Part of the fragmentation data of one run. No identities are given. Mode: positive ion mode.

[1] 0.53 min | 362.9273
145.050: 999
146.052: 587
163.060: 575
91.042: 562
97.030: 406
127.041: 390
152.059: 350
191.039: 343
203.062: 293
93.045: 272

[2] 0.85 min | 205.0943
118.065: 999
143.073: 609
146.060: 561
115.054: 456
142.065: 444
132.080: 314
130.066: 270
144.079: 266
117.059: 236
170.061: 175

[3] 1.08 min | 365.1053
365.104: 999
129.104: 111
255.913: 100
270.887: 97
307.004: 95
295.075: 92
265.049: 91
218.014: 86
331.819: 83
300.157: 80

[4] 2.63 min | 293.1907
202.107: 999
102.091: 830
145.050: 536
123.117: 242
101.023: 187
81.069: 134
95.085: 114
84.080: 93
99.041: 91
204.112: 78

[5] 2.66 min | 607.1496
301.073: 999
302.077: 189
329.066: 133
226.029: 84
303.066: 70
276.164: 55
158.096: 47
330.160: 42
315.005: 41
360.925: 41

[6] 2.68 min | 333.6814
110.071: 999
207.088: 784
252.109: 579
235.082: 300
224.113: 164
162.064: 156
165.080: 143
159.111: 132
208.089: 124
331.155: 107

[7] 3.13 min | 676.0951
129.102: 999
173.129: 925
629.321: 861
199.073: 856
102.054: 852
217.082: 686
86.097: 675
189.087: 675
387.196: 621
500.282: 586

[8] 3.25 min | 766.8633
512.291: 999
183.151: 610
211.144: 454
199.071: 358
404.207: 305
175.069: 290
339.689: 287
513.295: 253
184.152: 251
331.176: 249

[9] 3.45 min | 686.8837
119.081: 999
230.114: 945
183.150: 836
195.076: 491
110.071: 480
252.110: 457
211.144: 436
282.182: 430
448.231: 376
365.204: 346

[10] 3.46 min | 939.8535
939.854: 999
229.156: 952
230.158: 344
140.079: 231
793.758: 198
102.058: 189
296.125: 186
794.083: 183
138.056: 172
826.108: 163

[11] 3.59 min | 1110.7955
286.177: 999
211.145: 267
287.180: 253
183.147: 219
189.126: 166
385.241: 103
204.089: 95
120.082: 93
959.709: 70
386.249: 67

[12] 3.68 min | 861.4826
199.144: 999
171.151: 569
226.119: 502
169.135: 302
312.228: 254
215.137: 213
211.147: 188
197.127: 184
115.084: 183
340.186: 181

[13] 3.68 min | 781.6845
226.119: 999
199.144: 939
171.150: 698
115.086: 615
169.133: 579
198.125: 377
687.384: 351
227.102: 330
226.156: 285
197.129: 238

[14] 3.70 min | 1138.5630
286.177: 999
204.088: 503
211.143: 406
138.054: 339
287.180: 281
186.075: 272
366.141: 219
144.064: 193
309.217: 169
183.153: 152

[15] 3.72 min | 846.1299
280.163: 999
205.119: 924
228.133: 889
169.133: 732
282.179: 732
729.401: 732
448.230: 689
110.071: 568
533.273: 554
426.234: 550

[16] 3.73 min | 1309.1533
204.088: 999
138.057: 459
186.077: 439
366.137: 366
168.065: 354
1309.166: 275
126.053: 272
367.140: 255
205.088: 228
286.178: 205

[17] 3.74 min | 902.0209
215.139: 999
229.156: 556
136.076: 429
120.081: 424
183.148: 378
354.177: 378
129.100: 313
740.907: 264
226.127: 257
216.142: 253

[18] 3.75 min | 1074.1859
286.176: 999
211.145: 234
183.150: 222
287.177: 211
204.086: 142
199.142: 111
138.054: 95
189.123: 93
385.243: 88
366.138: 87

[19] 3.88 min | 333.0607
333.058: 999
177.052: 307
241.099: 287
149.059: 180
137.007: 144
248.942: 144
105.031: 135
118.996: 127
209.087: 120
215.103: 120

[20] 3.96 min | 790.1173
244.167: 999
245.129: 579
226.118: 575
484.788: 498
582.358: 438
583.364: 434
217.131: 422
507.218: 422
129.105: 418
86.095: 401

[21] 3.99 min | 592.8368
226.120: 999
244.168: 854
120.081: 843
507.223: 688
171.112: 568
444.238: 543
197.127: 530
115.089: 505
129.101: 497
245.128: 467

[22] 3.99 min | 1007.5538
258.108: 999
279.134: 899
169.131: 778
280.164: 773
230.115: 557
197.128: 495
315.198: 478
413.732: 435
866.475: 430
448.229: 426

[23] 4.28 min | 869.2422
282.179: 999
280.167: 894
136.076: 859
110.069: 805
183.149: 770
197.128: 759
199.180: 735
169.133: 657
227.174: 657
205.120: 652

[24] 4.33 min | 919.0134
211.145: 999
205.113: 836
252.107: 827
381.247: 782
313.184: 765
261.122: 720
169.133: 716
280.167: 681
200.102: 632
198.124: 601

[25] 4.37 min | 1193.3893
138.056: 999
366.141: 952
168.066: 891
204.087: 859
186.077: 562
126.056: 437
396.222: 299
367.141: 237
325.186: 225
931.032: 212

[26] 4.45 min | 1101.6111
226.117: 999
211.147: 708
204.086: 663
1101.615: 421
138.053: 388
186.076: 346
326.206: 328
882.471: 302
110.071: 278
212.144: 278

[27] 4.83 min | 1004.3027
226.120: 999
204.087: 985
345.176: 844
138.055: 804
136.074: 652
366.139: 625
211.144: 553
186.076: 540
159.091: 493
183.149: 405

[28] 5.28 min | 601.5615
240.232: 999
301.284: 321
380.031: 138
437.145: 134
525.930: 134
195.102: 132
261.142: 132
398.114: 121
239.164: 116
253.157: 108

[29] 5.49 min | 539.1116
539.110: 999
184.072: 263
480.093: 142
408.079: 134
406.067: 119
424.078: 117
482.093: 116
477.152: 111
122.098: 109
363.173: 109

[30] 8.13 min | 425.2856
425.287: 999
365.108: 160
393.239: 142
280.016: 132
373.803: 130
102.095: 125
240.920: 123
260.898: 121
163.149: 118
327.140: 114

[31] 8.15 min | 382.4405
382.440: 999
214.253: 200
251.049: 74
151.150: 72
233.189: 69
319.232: 69
205.192: 68
351.300: 65
373.211: 65
113.060: 63

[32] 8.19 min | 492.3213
363.171: 999
307.110: 659
419.233: 403
251.045: 344
308.114: 288
364.175: 140
420.238: 127
365.175: 124
363.231: 121
209.022: 114

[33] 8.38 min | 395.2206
174.992: 999
189.006: 976
170.995: 631
167.037: 517
185.012: 509
142.998: 497
158.997: 450
195.071: 387
144.996: 379
176.991: 373

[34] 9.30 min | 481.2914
481.288: 999
366.839: 122
172.093: 120
298.873: 120
255.231: 116
479.431: 116
287.805: 115
233.026: 113
395.092: 113
235.140: 111

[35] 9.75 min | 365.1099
365.109: 999
158.969: 198
184.890: 163
347.177: 123
306.191: 116
317.211: 116
99.040: 108
135.119: 108
184.915: 106
173.131: 104

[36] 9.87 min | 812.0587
184.073: 999
117.091: 402
203.125: 290
87.044: 258
233.173: 244
200.124: 201
124.999: 185
649.410: 160
284.819: 150
99.083: 144

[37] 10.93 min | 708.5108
551.328: 999
607.390: 975
495.265: 767
663.451: 716
608.392: 423
664.456: 316
552.330: 309
496.269: 284
439.202: 211
609.398: 91

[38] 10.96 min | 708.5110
551.327: 999
607.389: 946
495.266: 905
663.452: 547
552.329: 436
608.393: 367
664.454: 342
496.269: 321
439.202: 234
609.393: 114

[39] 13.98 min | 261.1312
261.132: 999
184.098: 137
106.071: 111
95.052: 105
178.121: 94
146.069: 91
119.046: 90
137.056: 90
176.102: 87
217.161: 86

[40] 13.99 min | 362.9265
158.966: 999
361.146: 609
226.953: 408
90.975: 403
107.961: 371
57.065: 348
361.114: 339
107.976: 330
163.065: 312
347.165: 312

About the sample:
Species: Homo sapiens
MS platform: maXis
Sample: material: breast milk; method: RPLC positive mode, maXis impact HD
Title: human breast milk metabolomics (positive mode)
